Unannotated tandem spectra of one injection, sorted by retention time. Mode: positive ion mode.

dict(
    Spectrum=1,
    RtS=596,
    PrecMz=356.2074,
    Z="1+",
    mzs=np.array([320.2224, 320.2587, 86.0970, 81.0705, 95.0860, 338.2319, 109.1015, 338.2689, 293.2107, 93.0704, 91.0548, 79.0549, 137.0961, 107.0860, 145.1009, 275.2011, 105.0703, 74.0971, 119.0860, 84.0452, 138.0553, 70.0658]),
    intensities=np.array([100, 93, 92, 88, 84, 80, 79, 77, 68, 63, 55, 53, 53, 53, 50, 48, 45, 45, 45, 43, 40, 40])
)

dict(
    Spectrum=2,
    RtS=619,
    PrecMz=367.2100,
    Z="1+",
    mzs=np.array([81.0705, 95.0861, 176.0165, 351.2109, 93.0705, 238.0621, 79.0550, 107.0859, 119.0859, 70.0659, 157.0972, 105.0703, 333.2054, 109.1014, 91.0548, 116.0709, 86.0970, 125.0964, 305.2094, 121.1014, 97.1016, 204.0122]),
    intensities=np.array([100, 95, 87, 85, 84, 78, 64, 62, 58, 57, 56, 56, 56, 55, 53, 53, 51, 50, 49, 48, 47, 44])
)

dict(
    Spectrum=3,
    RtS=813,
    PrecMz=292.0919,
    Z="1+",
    mzs=np.array([292.0919, 251.1234, 88.0400, 84.0452, 105.0704, 130.0500, 120.0807, 270.2630, 105.0253]),
    intensities=np.array([100, 7, 7, 5, 5, 5, 4, 4, 3])
)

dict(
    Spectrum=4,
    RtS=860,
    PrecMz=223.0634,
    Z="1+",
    mzs=np.array([223.0634, 107.0856, 123.0805, 95.0861, 109.1016, 147.1164, 207.0325, 91.0580, 81.0705, 97.0651, 135.0816, 209.0126, 149.0960, 131.0856, 93.0705, 124.9349, 141.1000]),
    intensities=np.array([100, 18, 16, 16, 14, 14, 13, 13, 12, 11, 10, 10, 9, 9, 9, 8, 8])
)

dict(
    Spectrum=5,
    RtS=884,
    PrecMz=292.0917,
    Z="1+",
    mzs=np.array([292.0923, 247.1444, 268.2173, 251.1240, 87.0445]),
    intensities=np.array([100, 14, 6, 5, 5])
)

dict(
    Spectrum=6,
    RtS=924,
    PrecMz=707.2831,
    mzs=np.array([707.2816, 544.2568, 208.1123, 182.0811, 115.0759, 354.3753, 363.1868, 438.1286, 140.0712, 438.1895, 100.9628, 162.0158, 93.9619]),
    intensities=np.array([100, 13, 8, 8, 6, 5, 5, 5, 5, 5, 4, 4, 4])
)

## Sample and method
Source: Streptomyces pratensis
MS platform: Q Exactive
Study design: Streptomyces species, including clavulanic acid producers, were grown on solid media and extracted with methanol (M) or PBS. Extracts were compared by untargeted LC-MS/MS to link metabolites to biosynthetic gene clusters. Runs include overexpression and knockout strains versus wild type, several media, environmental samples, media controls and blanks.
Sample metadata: extract: PBS; medium: SY; genotype: wild type
Data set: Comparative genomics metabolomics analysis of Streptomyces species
